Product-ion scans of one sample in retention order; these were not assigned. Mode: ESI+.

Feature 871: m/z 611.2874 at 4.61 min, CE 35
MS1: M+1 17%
195.0810 16.83
365.3021 8.17
366.2910 15.34
368.1747 8.64
369.2330 12.32
397.1975 46.19
398.2545 89.79
399.2905 34.89
437.1386 16.19
448.2455 42.41
449.2321 100.00
450.2273 53.12
578.2526 22.89
579.2971 23.69

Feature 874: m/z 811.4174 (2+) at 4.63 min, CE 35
666.0960 10.88
680.1755 56.40
722.6434 12.68
727.6942 4.85
736.6058 100.00
737.4824 11.44
788.1019 17.58
793.1678 7.55
801.8181 4.87
1065.4678 7.21
1164.5520 16.02
1165.5991 10.50
1221.5836 5.98
1222.6398 4.50

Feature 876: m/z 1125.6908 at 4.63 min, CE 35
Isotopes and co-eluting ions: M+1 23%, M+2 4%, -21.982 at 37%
995.6221 8.62
996.7294 5.47
1038.6655 4.30
1066.0797 23.83
1066.7080 100.00
1067.6377 94.43
1096.6674 4.42
1106.6296 27.05
1107.6653 23.88

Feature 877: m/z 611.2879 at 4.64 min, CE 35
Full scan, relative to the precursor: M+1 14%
195.1356 11.08
196.1053 7.35
366.2123 8.94
369.3261 8.51
397.2473 37.35
398.2692 87.55
399.2634 21.23
436.2577 7.18
437.2012 13.60
448.1997 42.09
449.2261 100.00
450.2635 26.05
578.2595 24.83
579.3719 10.39

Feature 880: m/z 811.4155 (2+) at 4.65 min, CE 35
666.6702 12.01
679.8343 24.04
680.4918 41.92
722.7676 10.50
736.6581 100.00
737.4908 31.54
788.1452 14.86
789.0050 6.82
793.6085 11.61
802.2092 6.14
1065.5726 8.06
1164.4948 10.94
1165.4670 19.54
1222.5548 5.99

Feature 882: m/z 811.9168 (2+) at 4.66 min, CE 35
666.2375 10.13
680.2664 53.08
681.0399 24.16
723.0438 15.33
736.7987 100.00
737.5029 52.25
788.5732 30.79
793.6994 11.82
802.1490 7.24
1066.5043 6.64
1164.5438 7.31
1165.5804 19.48
1166.5621 7.94
1222.5542 8.83

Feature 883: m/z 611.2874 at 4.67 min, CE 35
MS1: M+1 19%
195.0802 11.33
365.2773 6.04
366.3021 10.76
369.2543 8.59
397.2679 39.58
398.2771 87.26
399.3788 13.29
436.2295 7.64
437.2075 12.90
448.2515 39.14
449.2213 100.00
450.2295 18.04
578.2513 29.64
579.3111 6.49

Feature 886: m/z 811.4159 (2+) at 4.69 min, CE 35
665.8426 8.17
666.5377 7.23
680.1082 48.29
681.0231 7.06
722.6318 11.15
736.6082 100.00
737.4677 18.86
788.2299 18.51
793.7209 5.71
801.8094 6.09
1065.5073 7.73
1164.5535 16.55
1165.5999 11.13
1221.5400 6.73

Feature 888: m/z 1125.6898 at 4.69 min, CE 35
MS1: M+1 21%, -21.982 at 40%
995.5787 6.47
996.6342 5.01
1066.6167 100.00
1067.6318 78.32
1106.6052 23.40
1107.6127 20.52

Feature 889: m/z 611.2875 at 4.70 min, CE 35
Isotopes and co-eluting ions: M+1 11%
195.1323 12.33
196.1426 6.30
366.2449 10.50
369.2264 9.32
397.2693 42.92
398.2676 89.89
399.2905 12.66
436.3088 6.26
437.2076 12.27
448.2161 42.72
449.2054 100.00
450.2721 17.13
578.2322 29.76
579.2827 7.34

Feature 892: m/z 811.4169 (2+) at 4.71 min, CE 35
666.0867 11.47
680.1302 53.86
680.8919 7.85
723.0035 13.11
727.7790 5.19
736.6099 100.00
737.5080 25.71
788.2493 19.43
793.2581 5.92
1065.4951 5.61
1066.4941 6.68
1164.5050 11.21
1165.4973 11.64
1221.6764 6.30

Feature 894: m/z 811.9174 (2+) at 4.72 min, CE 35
666.2316 8.48
680.2842 38.31
681.0497 17.44
723.0898 12.31
736.9795 100.00
737.9680 5.95
788.5610 19.90
793.6492 7.59
802.2766 6.84
1066.5144 6.30
1164.5551 6.23
1165.5415 14.94
1166.5354 5.31
1222.5684 6.04

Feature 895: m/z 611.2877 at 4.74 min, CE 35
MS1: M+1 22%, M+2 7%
195.1493 14.40
196.1895 9.74
366.2563 9.45
369.1962 11.23
397.2531 46.34
398.2819 88.62
399.2719 46.07
436.2686 9.53
437.2181 15.54
448.2094 46.73
449.2335 100.00
450.2703 61.67
578.3390 23.35
579.3030 22.34

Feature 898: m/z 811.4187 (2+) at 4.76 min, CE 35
666.3337 15.66
680.3608 48.22
722.7261 12.71
723.4177 6.06
736.9987 100.00
788.4235 19.68
793.8203 10.95
802.5721 4.94
995.4627 5.98
1066.3916 4.78
1164.6912 11.30
1165.5728 17.18
1166.6667 5.30
1222.7041 4.85

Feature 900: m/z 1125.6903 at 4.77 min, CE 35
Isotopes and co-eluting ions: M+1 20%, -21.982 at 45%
995.8853 4.86
996.6975 6.26
1066.7407 66.41
1067.6531 100.00
1097.6785 4.01
1106.7323 13.18
1107.6785 30.76

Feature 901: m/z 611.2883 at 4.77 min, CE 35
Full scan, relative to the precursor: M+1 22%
195.0934 13.07
365.1491 5.84
366.2228 12.24
368.2104 6.23
369.2295 9.00
397.2455 37.65
398.2546 86.47
399.3105 25.93
437.1713 15.76
448.2236 43.07
449.2240 100.00
450.1783 30.15
578.2801 28.15
579.2649 11.93

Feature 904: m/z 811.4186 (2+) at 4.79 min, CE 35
666.1805 14.65
679.7537 18.30
680.4482 41.06
722.7505 14.32
736.6972 100.00
737.4810 23.90
788.2141 16.58
789.1311 7.64
793.1029 6.95
793.9678 8.56
1066.5933 6.61
1164.4858 10.06
1165.5267 16.25
1166.5905 6.19

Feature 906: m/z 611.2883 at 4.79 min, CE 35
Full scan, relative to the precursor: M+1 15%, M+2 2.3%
195.1419 11.69
196.1177 5.66
366.2146 11.32
369.2157 8.14
397.2605 37.04
398.2471 83.89
399.2494 20.59
436.1298 6.56
437.1891 13.83
448.2222 42.68
449.2216 100.00
450.2599 26.22
578.3210 24.29
579.3797 9.28

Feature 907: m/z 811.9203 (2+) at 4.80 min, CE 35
667.0083 7.48
679.8788 12.01
680.8246 52.78
723.2045 13.11
736.7540 25.59
737.4264 100.00
788.7615 13.37
789.5709 7.80
794.2547 12.41
802.5692 6.84
1066.4209 7.14
1165.5448 9.30
1166.4614 12.04
1223.5730 5.12

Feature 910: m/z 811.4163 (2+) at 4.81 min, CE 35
666.1028 12.43
680.1019 46.24
680.9352 9.29
722.3759 5.15
723.0060 8.31
736.6078 100.00
737.5329 12.67
788.1008 17.58
793.1516 7.80
801.8259 7.25
1065.5054 6.84
1164.5635 15.61
1165.5594 9.83
1221.6327 6.16

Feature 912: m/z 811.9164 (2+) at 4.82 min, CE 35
666.2300 13.17
679.8533 9.03
680.5237 62.35
681.4545 8.27
723.0604 20.06
736.8358 100.00
737.5029 67.29
788.6366 25.24
793.7869 11.87
1066.5502 9.02
1164.6077 9.00
1165.5769 18.71
1166.5632 11.25
1222.5964 8.60

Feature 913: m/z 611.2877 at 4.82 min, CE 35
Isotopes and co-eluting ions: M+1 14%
195.1310 12.38
196.2514 6.20
366.2546 10.17
369.1952 8.33
397.2940 36.06
398.3307 80.27
399.2796 20.50
436.1840 6.90
437.1672 12.78
448.2200 39.60
449.2108 100.00
450.1900 25.05
578.2364 24.45
579.3434 10.12

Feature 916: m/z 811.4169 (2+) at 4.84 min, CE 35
666.2751 15.19
680.2009 49.41
680.8428 20.12
722.7791 18.42
723.5525 8.16
736.7706 100.00
737.4907 45.68
788.4905 18.25
793.3970 6.37
794.2203 12.72
1066.4878 11.09
1164.6345 11.27
1165.6042 19.96
1166.4973 6.26

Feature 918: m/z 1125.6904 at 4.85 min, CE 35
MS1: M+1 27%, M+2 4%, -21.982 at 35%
995.6525 4.65
996.6255 6.00
1065.9326 7.01
1066.6694 56.69
1067.5894 100.00
1097.6340 4.51
1106.8600 15.94
1107.7098 25.37

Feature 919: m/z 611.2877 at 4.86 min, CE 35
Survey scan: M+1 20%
195.1619 12.30
365.2567 6.31
366.2101 10.83
369.2167 10.02
397.2913 39.53
398.2861 86.77
399.2510 14.10
436.2866 7.81
437.2062 12.21
448.2505 40.84
449.2376 100.00
450.1840 17.02
578.2985 26.88
579.2489 6.30

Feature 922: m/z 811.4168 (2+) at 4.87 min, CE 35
666.0630 12.34
679.8159 22.50
680.4747 35.28
722.7346 14.59
727.6085 6.84
736.6023 100.00
737.4336 19.24
788.4996 14.31
793.2346 6.71
801.7112 6.44
1065.4834 6.24
1164.4907 14.70
1165.5645 12.20
1221.5389 7.06

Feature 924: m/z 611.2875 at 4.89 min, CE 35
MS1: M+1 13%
195.1269 12.56
196.0908 6.24
366.2200 10.15
369.1686 7.97
397.3065 42.90
398.3145 85.60
399.2656 21.00
436.2310 8.59
437.1407 12.18
448.1929 42.16
449.2097 100.00
450.1814 27.17
578.2097 27.54
579.3111 7.97

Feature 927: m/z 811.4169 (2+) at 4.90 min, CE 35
665.7897 6.32
666.5593 8.50
680.1400 50.00
681.0570 8.06
722.6831 12.90
736.6296 100.00
737.5052 22.05
788.1533 18.84
793.6275 7.64
801.8306 7.16
1065.4905 5.89
1164.5322 16.60
1165.5964 14.10
1221.6475 6.92

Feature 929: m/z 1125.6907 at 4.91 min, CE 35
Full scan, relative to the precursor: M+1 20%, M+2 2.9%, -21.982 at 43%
996.5284 5.08
1066.5872 55.37
1067.6398 100.00
1106.6516 12.17
1107.6740 28.98

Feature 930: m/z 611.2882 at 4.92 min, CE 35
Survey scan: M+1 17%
195.0867 14.34
196.1554 7.53
366.2785 11.75
369.3050 11.30
397.2536 46.63
398.2520 92.29
399.2802 22.14
436.2319 7.53
437.2347 14.89
448.2698 47.24
449.2786 100.00
450.3192 27.29
578.2695 32.93
579.2889 10.88

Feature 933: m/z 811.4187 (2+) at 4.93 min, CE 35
666.1713 13.23
679.8151 26.71
680.5112 27.20
722.6401 13.12
727.6973 5.66
736.6014 100.00
737.4153 16.27
788.1058 18.37
793.1252 7.41
801.7989 5.44
1065.4650 5.96
1164.5427 17.24
1165.5408 9.34
1221.5901 6.50

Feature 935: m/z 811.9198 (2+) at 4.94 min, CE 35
666.2150 11.30
680.2612 41.38
681.0533 17.71
722.8934 12.18
736.8511 100.00
737.5921 32.10
788.3891 15.37
789.0724 6.75
794.0551 7.31
802.1506 6.64
1066.5137 6.68
1164.5698 7.69
1165.5674 15.15
1222.6484 7.06

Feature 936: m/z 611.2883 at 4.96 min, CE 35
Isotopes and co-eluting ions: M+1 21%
195.1294 12.41
196.1850 8.71
366.2210 11.22
368.2545 7.70
369.2463 8.44
397.2618 37.67
398.2503 85.79
399.2184 35.57
437.1536 12.62
448.2264 37.45
449.2209 100.00
450.2283 49.83
578.2933 20.80
579.2478 16.41

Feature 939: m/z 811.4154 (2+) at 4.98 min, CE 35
666.1087 12.27
680.0974 48.75
681.0261 6.38
722.6917 12.98
736.6235 100.00
737.4606 16.82
787.9047 11.70
788.5545 11.76
793.1608 6.86
801.7215 5.48
1065.5099 7.06
1164.5237 14.64
1165.5532 9.52
1221.5470 5.93

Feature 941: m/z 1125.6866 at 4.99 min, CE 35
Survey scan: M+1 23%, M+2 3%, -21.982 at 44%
995.5034 6.23
996.6057 6.91
1065.9557 8.33
1066.7776 73.88
1067.7109 100.00
1106.5950 16.28
1107.7283 28.42

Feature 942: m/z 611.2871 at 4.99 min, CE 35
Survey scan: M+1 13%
195.1408 13.68
365.3487 6.04
366.2897 10.34
369.2401 6.68
397.2563 40.55
398.2695 84.72
399.2637 12.93
436.2574 7.53
437.2042 12.61
448.2321 41.28
449.2180 100.00
450.2141 15.52
578.3208 27.49
579.3298 6.29

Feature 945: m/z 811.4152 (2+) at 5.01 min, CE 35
666.0916 19.56
679.9007 46.22
680.5928 51.46
722.3784 8.89
723.0801 14.20
736.3203 80.71
737.0056 100.00
788.1821 29.42
793.2039 9.69
801.7859 9.36
1065.5306 13.42
1164.5532 26.71
1165.5469 19.15
1221.6456 12.30

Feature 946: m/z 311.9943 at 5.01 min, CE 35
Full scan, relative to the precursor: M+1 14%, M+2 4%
176.9835 6.41
204.0616 22.11
206.1129 9.47
211.1093 5.29
246.0063 54.35
247.1092 13.33
248.0841 25.22
249.0144 4.51
269.8842 51.95
283.9437 100.00

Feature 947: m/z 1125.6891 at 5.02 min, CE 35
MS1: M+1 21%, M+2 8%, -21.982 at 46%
995.6198 8.30
996.7468 4.72
1066.0737 15.21
1066.7161 100.00
1067.6240 75.54
1106.5931 24.24
1107.6274 20.89

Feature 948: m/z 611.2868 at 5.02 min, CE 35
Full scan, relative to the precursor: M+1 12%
195.1251 11.87
236.1816 6.22
366.2533 12.01
369.2097 10.13
397.2369 31.81
398.2451 79.74
399.2221 23.46
436.2246 6.88
437.1771 14.48
448.1798 38.33
449.1855 100.00
450.2197 26.66
578.2214 22.79
579.2253 11.41

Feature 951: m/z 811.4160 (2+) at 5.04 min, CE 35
666.0543 20.95
680.0968 76.56
680.9828 13.57
722.6965 20.78
727.6588 7.34
736.3276 83.79
737.0465 100.00
788.1287 29.93
793.5821 14.48
801.7327 9.43
1065.4902 12.52
1164.5715 24.28
1165.5780 19.01
1221.5889 9.56

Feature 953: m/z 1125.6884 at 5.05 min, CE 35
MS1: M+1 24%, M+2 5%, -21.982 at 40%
995.6177 9.24
996.7153 6.78
1039.6855 4.02
1066.0774 17.87
1066.7924 100.00
1067.6697 99.85
1097.6477 4.35
1106.6624 23.35
1107.6992 31.08

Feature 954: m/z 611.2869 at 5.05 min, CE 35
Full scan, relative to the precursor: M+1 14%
195.2072 13.75
366.2087 13.44
368.1996 7.73
369.2222 10.68
397.2170 36.28
398.2178 92.87
399.2147 28.49
436.1954 7.97
437.2053 13.04
448.2193 43.33
449.2454 100.00
450.2984 33.57
578.3008 24.68
579.3600 14.15

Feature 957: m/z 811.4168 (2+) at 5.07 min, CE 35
666.2089 13.43
680.1124 45.70
680.9418 18.64
722.6618 12.76
727.9511 7.47
736.6607 100.00
737.5100 31.40
788.3640 28.49
793.4908 9.05
794.1967 5.95
1065.5046 8.87
1164.5388 12.21
1165.5728 17.53
1222.6168 7.31

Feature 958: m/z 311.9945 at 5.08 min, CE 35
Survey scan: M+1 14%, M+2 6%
177.0446 6.48
204.0503 14.86
206.1259 8.39
210.1023 5.04
211.0893 7.14
246.0656 66.46
247.1417 13.75
248.0373 32.15
269.9750 58.35
283.1681 10.69
284.0482 100.00

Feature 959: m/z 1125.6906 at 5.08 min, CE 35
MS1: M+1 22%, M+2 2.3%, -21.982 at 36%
995.5852 7.10
996.6611 7.04
1066.0906 16.26
1066.7874 98.54
1067.6855 100.00
1097.6980 4.32
1106.6174 23.13
1107.6729 31.05

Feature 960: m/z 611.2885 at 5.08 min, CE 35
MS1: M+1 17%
195.0943 14.58
196.1841 9.08
366.3113 9.30
368.1530 7.73
369.1494 9.71
397.2664 33.18
398.2875 91.85
399.3721 35.06
437.1480 7.48
448.1757 36.84
449.2145 100.00
450.1879 42.04
578.3401 25.37
579.4232 16.48

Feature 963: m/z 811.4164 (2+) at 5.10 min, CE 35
666.1334 12.48
680.1365 55.86
680.9805 9.72
722.7780 13.94
736.5964 100.00
737.4224 18.95
787.8196 10.62
788.5493 12.15
793.1048 9.50
794.0127 7.04
1065.4470 6.16
1164.6222 14.40
1165.5223 11.33
1222.5963 5.17

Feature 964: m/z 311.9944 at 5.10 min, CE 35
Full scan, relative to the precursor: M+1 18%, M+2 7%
177.0850 5.90
204.0909 16.89
205.9842 7.65
210.0459 5.83
211.1914 5.12
246.0569 55.27
247.0817 13.35
248.0605 28.56
269.9854 45.34
283.0386 8.73
284.0783 100.00

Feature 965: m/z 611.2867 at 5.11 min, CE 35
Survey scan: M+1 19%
195.0610 16.92
365.2640 7.29
366.2402 13.27
369.1429 8.56
397.3127 35.86
398.2988 84.72
399.3657 30.22
436.1794 7.40
437.1375 11.85
448.2011 39.67
449.1624 100.00
450.2385 37.57
578.2724 28.66
579.3492 12.16

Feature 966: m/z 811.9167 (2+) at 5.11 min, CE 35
666.2299 12.33
680.2574 47.92
681.0558 18.43
722.8593 12.08
736.7587 100.00
737.5248 39.77
788.3105 15.65
789.0790 9.59
793.6849 9.49
1066.5100 7.17
1164.6271 9.42
1165.5760 17.85
1166.5557 7.48
1222.5691 8.00

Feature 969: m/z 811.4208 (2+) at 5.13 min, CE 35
666.1758 13.51
680.0583 52.59
680.9622 8.64
722.3593 5.54
722.9977 8.10
736.6242 100.00
737.5398 14.42
788.1807 16.24
793.1693 6.34
1065.4907 6.70
1164.5144 14.44
1165.5684 10.46
1221.5562 6.29
1222.5625 5.13

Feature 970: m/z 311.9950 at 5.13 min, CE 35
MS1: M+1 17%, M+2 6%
203.9346 18.54
206.0970 9.86
210.0205 5.71
211.1751 6.15
246.0151 63.72
247.1148 13.49
248.0328 26.78
269.8756 53.96
283.3158 15.84
284.0418 100.00

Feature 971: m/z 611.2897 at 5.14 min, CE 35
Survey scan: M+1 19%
195.1257 15.14
196.0755 9.63
236.1384 6.41
366.2375 9.78
369.1788 10.50
397.2435 43.95
398.2806 94.82
399.3547 25.32
437.1999 12.26
448.2070 45.46
449.2031 100.00
450.1957 31.42
578.2680 24.62
579.3026 12.84

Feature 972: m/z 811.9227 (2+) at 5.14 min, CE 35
666.6129 12.50
680.2847 51.61
681.0370 22.50
722.8749 9.61
728.1274 6.61
736.7892 100.00
737.5400 51.12
788.5973 26.98
793.7836 12.03
802.2230 8.58
1066.4745 8.27
1165.5857 17.27
1166.5734 6.70
1222.5253 7.07

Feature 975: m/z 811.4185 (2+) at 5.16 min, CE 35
666.1689 11.02
679.8185 14.89
680.4527 46.51
722.8074 10.07
728.0916 7.48
736.6914 100.00
737.4833 25.56
788.4225 27.25
793.1400 6.95
794.0643 8.67
1164.5259 12.41
1165.5669 19.04
1166.5967 6.82
1222.5435 9.85

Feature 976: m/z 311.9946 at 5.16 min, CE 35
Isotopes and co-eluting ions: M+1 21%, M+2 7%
177.0007 6.11
204.0361 17.04
206.0889 8.64
210.0958 6.48
211.0986 5.36
245.1936 5.59
246.0648 56.64
247.0983 16.05
248.0550 30.30
249.0919 4.60
269.1503 7.34
270.0355 49.95
283.0007 13.21
283.9716 100.00

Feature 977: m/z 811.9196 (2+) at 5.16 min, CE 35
666.2510 8.78
679.8096 6.48
680.5297 43.90
722.8821 8.06
737.0095 100.00
738.0042 7.08
788.5788 17.80
794.1049 6.90
802.1711 5.58
1066.4934 6.49
1164.6539 6.32
1165.5833 13.02
1166.5900 6.63
1222.5483 6.68

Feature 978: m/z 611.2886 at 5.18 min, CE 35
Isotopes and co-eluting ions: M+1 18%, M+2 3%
195.1205 14.38
196.1533 6.46
236.2022 6.53
366.2416 11.24
369.1883 8.54
397.2642 36.52
398.2521 82.08
399.3278 27.12
437.2208 12.45
448.2184 38.31
449.2159 100.00
450.2787 35.45
578.2071 24.61
579.3303 17.29

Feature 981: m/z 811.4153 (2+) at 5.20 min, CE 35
666.1422 16.15
680.1044 72.66
680.9400 11.19
722.7288 18.62
736.3564 76.81
737.0107 100.00
788.1701 29.49
793.1929 12.13
801.7258 9.59
1065.4468 11.03
1164.5510 24.51
1165.5658 19.12
1221.5708 11.29
1222.5206 8.75

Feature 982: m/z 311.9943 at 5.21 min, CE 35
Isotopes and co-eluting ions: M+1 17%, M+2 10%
177.0116 5.13
203.9898 17.44
206.0664 9.84
209.1913 4.10
210.1111 5.48
211.1700 5.17
246.0835 58.40
247.1903 13.07
248.1100 30.57
249.0671 4.22
269.9553 54.83
283.3023 10.91
284.0145 100.00

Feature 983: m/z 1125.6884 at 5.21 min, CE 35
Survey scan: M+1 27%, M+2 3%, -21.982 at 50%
995.6492 7.23
996.6614 4.57
1066.0641 19.20
1066.7264 100.00
1067.6395 68.60
1096.6359 4.56
1106.6096 29.61
1107.6384 17.77

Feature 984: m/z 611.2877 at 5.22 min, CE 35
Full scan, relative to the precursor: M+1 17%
195.1583 11.52
366.2885 12.10
367.2098 6.76
369.3685 7.12
397.2569 31.08
398.2352 95.80
399.3038 29.08
436.3337 7.68
437.2521 12.05
448.3067 41.33
449.2760 100.00
450.2506 40.26
578.2860 23.40
579.3275 17.49

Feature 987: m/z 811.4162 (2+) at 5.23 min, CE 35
665.8469 6.91
666.5512 7.01
680.1175 46.78
680.9548 4.83
722.6130 11.63
736.6055 100.00
737.4111 15.08
788.1313 18.76
793.2076 7.16
801.8071 5.67
1065.5125 7.09
1164.5791 16.55
1165.6136 10.05
1221.6083 6.26

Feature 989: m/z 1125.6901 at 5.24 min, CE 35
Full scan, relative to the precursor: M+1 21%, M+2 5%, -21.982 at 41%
995.7000 5.12
996.7522 6.46
1039.6307 4.59
1065.9999 9.43
1066.6707 60.79
1067.6155 100.00
1097.7177 4.54
1106.7098 14.90
1107.6899 27.51

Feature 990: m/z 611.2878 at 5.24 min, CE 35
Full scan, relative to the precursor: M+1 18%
195.1845 13.77
196.1762 8.62
365.2505 7.19
366.2304 10.31
369.3264 8.89
397.2496 38.35
398.2439 80.08
399.2726 57.91
437.2026 12.38
448.2153 36.62
449.2171 100.00
450.3202 60.64
578.3555 20.86
579.2690 20.80

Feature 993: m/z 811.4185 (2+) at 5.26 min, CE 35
666.1567 13.13
679.9192 26.51
680.5344 24.00
722.4143 6.80
723.1807 6.46
736.6114 100.00
737.4707 11.51
788.1366 18.88
793.1819 6.73
1065.5221 6.79
1164.5275 15.62
1165.5702 9.45
1221.5653 6.21
1222.5662 4.24

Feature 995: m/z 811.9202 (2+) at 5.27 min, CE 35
666.3133 12.49
680.2383 44.36
681.0292 18.38
722.7952 9.33
736.3787 12.04
737.0022 100.00
737.9343 8.93
788.3489 16.13
789.0568 10.25
793.6424 9.12
1066.4745 6.96
1164.6875 7.54
1165.6357 15.80
1222.5984 8.23

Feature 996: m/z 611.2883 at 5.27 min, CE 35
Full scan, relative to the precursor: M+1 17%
195.0943 14.48
366.2518 11.69
368.2126 5.94
369.1930 9.63
397.2814 44.04
398.2871 98.10
399.2922 14.99
436.2560 7.11
437.2438 12.54
448.2472 41.24
449.2212 100.00
450.2645 20.03
578.2656 32.37
579.3170 8.45

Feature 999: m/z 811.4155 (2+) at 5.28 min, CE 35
666.0623 11.13
679.8388 28.34
680.4691 32.40
722.6832 11.91
736.6013 100.00
737.5143 12.35
788.1158 20.20
789.0198 5.61
793.0687 5.56
801.9056 6.27
1065.4988 6.17
1164.5214 16.76
1165.6027 9.84
1221.4994 4.89

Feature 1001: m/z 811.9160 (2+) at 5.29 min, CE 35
666.5977 17.70
680.4219 85.45
681.3499 12.09
722.7727 14.32
723.3879 12.35
736.7258 100.00
737.4844 85.89
788.6765 39.40
793.7720 13.26
802.3206 11.60
1066.5752 11.39
1165.5498 25.68
1166.5760 16.39
1222.6254 9.65

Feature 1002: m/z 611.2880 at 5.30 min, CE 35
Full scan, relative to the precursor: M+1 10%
195.0522 13.51
196.1241 6.92
366.2239 10.02
369.2823 9.70
397.2718 43.26
398.2741 91.89
399.2800 13.96
436.2234 6.94
437.1740 14.70
448.2324 41.11
449.2171 100.00
450.1660 24.16
578.2264 27.88
579.2638 9.72

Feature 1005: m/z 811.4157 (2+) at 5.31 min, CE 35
666.5013 16.50
680.1445 53.08
680.8870 9.21
722.8273 12.52
736.6709 100.00
737.4995 34.59
788.1434 21.07
789.0202 8.05
793.4315 8.31
1066.5830 5.50
1164.5347 11.69
1165.5585 15.71
1166.7012 7.20
1222.5488 6.27

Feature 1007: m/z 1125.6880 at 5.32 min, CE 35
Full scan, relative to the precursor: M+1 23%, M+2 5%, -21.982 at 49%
995.8241 5.71
996.7363 5.81
1039.6013 4.14
1065.9279 11.18
1066.7045 87.55
1067.6475 100.00
1096.6611 4.07
1097.6438 5.06
1106.6577 20.70
1107.6660 26.81

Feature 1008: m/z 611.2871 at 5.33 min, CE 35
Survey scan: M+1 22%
195.1249 14.37
366.2527 11.67
367.3065 7.88
369.2531 9.36
397.2371 38.65
398.2311 85.45
399.2394 64.21
436.2193 7.68
437.2064 11.45
448.2742 36.89
449.2416 100.00
450.1762 71.73
578.3242 15.23
579.3505 27.37

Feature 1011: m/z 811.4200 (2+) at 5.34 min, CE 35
665.7908 7.61
666.5314 9.75
680.1054 51.46
681.0540 6.40
722.6400 12.78
736.6245 100.00
737.4333 19.34
787.8190 8.70
788.5003 13.35
793.1119 5.68
1065.4694 5.73
1164.5316 15.21
1165.5785 12.23
1221.5568 5.80

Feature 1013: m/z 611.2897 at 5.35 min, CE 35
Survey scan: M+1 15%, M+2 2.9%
195.0914 13.26
196.1233 6.59
366.2538 12.73
369.2360 8.86
397.2741 40.65
398.2535 82.91
399.2545 17.33
436.2303 7.32
437.2040 12.41
448.2218 43.55
449.2296 100.00
450.3063 21.47
578.2552 29.35
579.2806 8.11

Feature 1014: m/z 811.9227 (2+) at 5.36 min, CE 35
666.1576 8.77
666.9670 16.67
680.1310 32.89
680.8789 62.21
723.1783 17.54
736.7510 84.96
737.5142 100.00
788.2693 7.60
789.0012 26.56
794.4614 10.13
1164.5635 7.96
1165.5776 19.07
1166.5850 20.13
1223.5581 9.79

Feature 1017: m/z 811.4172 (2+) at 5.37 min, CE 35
666.1180 15.20
680.1520 57.23
680.8889 12.71
722.7563 14.39
736.6905 100.00
737.4615 30.42
788.2862 24.16
789.0682 5.96
1065.5210 9.95
1066.5840 6.84
1164.5135 11.40
1165.5398 14.25
1221.5913 6.15
1222.5728 9.12

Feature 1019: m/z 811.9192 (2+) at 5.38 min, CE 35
666.5312 11.18
680.2043 41.65
681.0314 30.76
723.0247 13.66
736.7852 100.00
737.5250 50.05
788.5464 27.00
794.1056 8.84
802.2245 8.80
1066.5419 6.98
1164.5422 6.76
1165.5385 18.93
1166.6008 7.54
1222.5657 8.29

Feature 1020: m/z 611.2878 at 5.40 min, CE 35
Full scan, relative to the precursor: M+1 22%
195.1380 12.08
196.1227 7.74
366.2046 9.86
369.2035 8.51
397.2557 38.99
398.2191 88.72
399.2370 35.11
436.2188 8.62
437.1646 13.68
448.2329 40.72
449.2399 100.00
450.2111 42.43
578.2097 24.11
579.3394 16.49

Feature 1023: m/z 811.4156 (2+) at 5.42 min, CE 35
666.1075 21.42
680.1050 76.32
680.8940 12.10
722.6507 20.45
736.3143 82.91
737.0058 100.00
787.8536 14.67
788.5478 18.36
793.2501 10.85
801.7194 8.82
1065.4821 10.75
1164.5212 27.32
1165.6033 15.48
1221.5613 9.53

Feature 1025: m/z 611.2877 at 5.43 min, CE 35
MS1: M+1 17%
195.0549 14.67
236.2185 7.56
366.2522 11.37
369.2498 8.76
397.2504 44.36
398.2111 95.56
399.2214 36.82
436.2857 6.87
437.2411 12.88
448.2012 42.94
449.2303 100.00
450.2426 40.53
578.3455 22.57
579.2835 18.76

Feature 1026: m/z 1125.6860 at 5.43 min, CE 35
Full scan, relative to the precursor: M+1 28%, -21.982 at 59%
995.8478 5.12
996.7299 5.45
1039.6260 4.06
1066.5930 67.58
1067.5916 100.00
1106.8164 15.93
1107.6969 21.30

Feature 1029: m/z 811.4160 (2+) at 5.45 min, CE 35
666.1393 12.12
680.1302 45.83
680.8521 7.83
722.7253 10.93
736.6364 100.00
737.5366 16.13
787.8256 7.57
788.5735 15.36
793.1624 5.94
793.9249 5.62
801.9429 5.86
1065.4823 7.45
1164.5208 14.66
1165.5780 12.63

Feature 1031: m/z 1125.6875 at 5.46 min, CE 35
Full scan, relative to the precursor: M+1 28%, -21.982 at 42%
995.6655 7.46
996.6154 4.50
1038.6807 4.09
1066.0693 20.31
1066.6942 100.00
1067.6206 62.50
1096.6654 4.66
1106.6929 28.05
1107.6948 16.86

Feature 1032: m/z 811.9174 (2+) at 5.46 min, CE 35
666.6268 21.55
679.9141 16.02
680.5934 65.33
722.8192 14.73
723.5430 13.44
736.7536 95.07
737.4778 100.00
788.3442 17.52
789.0840 19.81
793.8174 14.26
802.1531 10.46
1066.4668 11.53
1165.5712 22.62
1166.5710 15.32

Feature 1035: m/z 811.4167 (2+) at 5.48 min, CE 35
665.8113 5.68
666.5531 8.52
680.0591 49.85
680.9922 7.27
722.6613 11.51
736.6017 100.00
737.4167 13.13
788.1696 17.80
793.1328 6.38
1065.5566 6.24
1066.5000 4.79
1164.5305 16.86
1165.5645 8.80
1221.5693 6.67

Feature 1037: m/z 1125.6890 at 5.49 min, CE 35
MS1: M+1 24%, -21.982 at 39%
995.6116 6.06
996.5833 5.92
1039.6121 4.64
1065.9447 10.03
1066.8170 79.25
1067.6844 100.00
1097.6353 5.11
1106.6238 15.50
1107.6477 33.62

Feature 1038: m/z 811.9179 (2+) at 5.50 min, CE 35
666.2645 10.53
667.0428 6.82
680.2368 47.07
681.0479 25.44
723.1472 18.60
736.8054 100.00
737.5397 60.60
788.6557 29.39
794.1724 8.54
1066.5367 8.45
1164.4814 7.84
1165.5624 22.38
1166.5542 11.44
1222.5179 7.06

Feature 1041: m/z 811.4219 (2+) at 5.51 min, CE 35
666.2156 11.18
667.0080 6.16
680.3420 46.39
681.3636 4.40
722.7891 15.93
728.0623 6.26
736.7078 100.00
737.4430 42.24
788.2632 13.39
793.6069 6.89
802.1337 4.40
1066.5116 7.75
1164.4932 7.93
1165.5944 15.55

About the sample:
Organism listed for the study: Brassica oleracea var. capitata
Mass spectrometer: LTQ-FT (Thermo Fisher Scientific)
Sample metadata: tissue: leaf; cultivar: Satsukiou; organism: Brassica oleracea var. capitata
Project: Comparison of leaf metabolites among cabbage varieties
